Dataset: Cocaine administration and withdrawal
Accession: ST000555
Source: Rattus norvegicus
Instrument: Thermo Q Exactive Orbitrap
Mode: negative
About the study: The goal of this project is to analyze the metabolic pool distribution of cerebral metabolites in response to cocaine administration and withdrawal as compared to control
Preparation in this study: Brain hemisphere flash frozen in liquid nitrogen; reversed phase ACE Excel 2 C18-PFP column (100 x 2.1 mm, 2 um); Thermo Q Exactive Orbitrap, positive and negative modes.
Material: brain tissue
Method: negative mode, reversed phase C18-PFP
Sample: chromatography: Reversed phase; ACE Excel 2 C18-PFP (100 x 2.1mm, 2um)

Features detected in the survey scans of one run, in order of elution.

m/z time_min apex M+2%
365.2 5.82 1.9e5 -
630.9 5.82 5.5e4 -
861.0 5.83 5.3e4 -
891.3 5.85 5.5e4 -
673.6 5.85 4.8e4 -
356.8 5.86 5.6e4 -
874.6 5.86 5.3e4 -
311.4 5.87 1.1e6 3
345.3 5.87 3.5e5 -
445.4 5.88 2.4e5 -
631.6 5.88 8.9e4 -
253.3 5.88 5.7e5 -
370.7 5.88 1.4e5 6
326.9 5.88 1.3e5 -
953.8 5.89 6.0e4 -
742.5 5.90 8.2e4 19
892.1 5.90 4.5e4 -
415.2 5.92 8.4e4 -
570.0 5.92 5.4e4 6
556.1 5.92 4.5e4 -
480.3 5.93 4.6e5 8
953.6 5.93 7.0e4 -
367.4 5.93 5.9e4 -
659.5 5.95 6.9e4 -
420.7 5.96 1.5e5 -
391.2 5.96 5.9e5 5
303.2 5.96 5.8e5 3
285.2 5.96 4.2e5 3
377.0 5.96 1.4e5 5
408.9 5.96 1.1e5 -
317.2 5.96 8.8e4 -
299.2 5.96 4.6e4 -
965.3 5.97 9.4e4 22
395.5 5.98 1.0e5 -
860.5 5.98 7.2e4 -
596.0 5.99 1.8e5 -
582.1 5.99 1.5e5 9
876.6 5.99 4.4e4 -
844.3 5.99 4.2e4 -
979.1 6.00 6.6e4 -
279.3 6.01 7.8e5 -
352.9 6.01 2.8e5 15
396.8 6.01 1.9e5 8
396.3 6.01 8.5e4 -
845.5 6.01 5.2e4 -
352.2 6.01 4.9e4 -
883.1 6.03 7.1e4 -
782.0 6.03 5.2e4 -
782.8 6.03 4.4e4 15
807.5 6.05 1.1e5 -
840.3 6.05 4.6e4 -
417.3 6.06 1.4e5 -
446.5 6.06 8.6e4 -
656.7 6.06 4.3e4 -
714.5 6.06 4.0e4 -
403.4 6.06 5.3e4 -
329.4 6.06 4.3e4 -
409.4 6.12 1.5e5 7
884.1 6.14 7.3e5 16
953.4 6.14 8.6e4 -
924.9 6.14 5.6e4 -
883.4 6.15 1.3e5 -
925.5 6.15 7.0e4 -
305.4 6.15 5.1e4 12
860.1 6.15 5.1e4 -
870.2 6.16 1.5e6 -
561.6 6.16 7.1e4 -
882.7 6.17 4.2e4 -
687.6 6.18 4.9e4 17
863.5 6.18 4.0e4 -
871.2 6.19 6.5e5 16
821.6 6.20 1.3e5 -
891.7 6.20 5.3e4 -
869.6 6.22 2.3e5 -
952.9 6.22 5.1e4 -
953.9 6.23 2.3e5 14
822.6 6.23 5.0e4 -
975.3 6.23 4.2e4 -
976.1 6.24 7.1e4 20
975.8 6.25 1.0e5 14
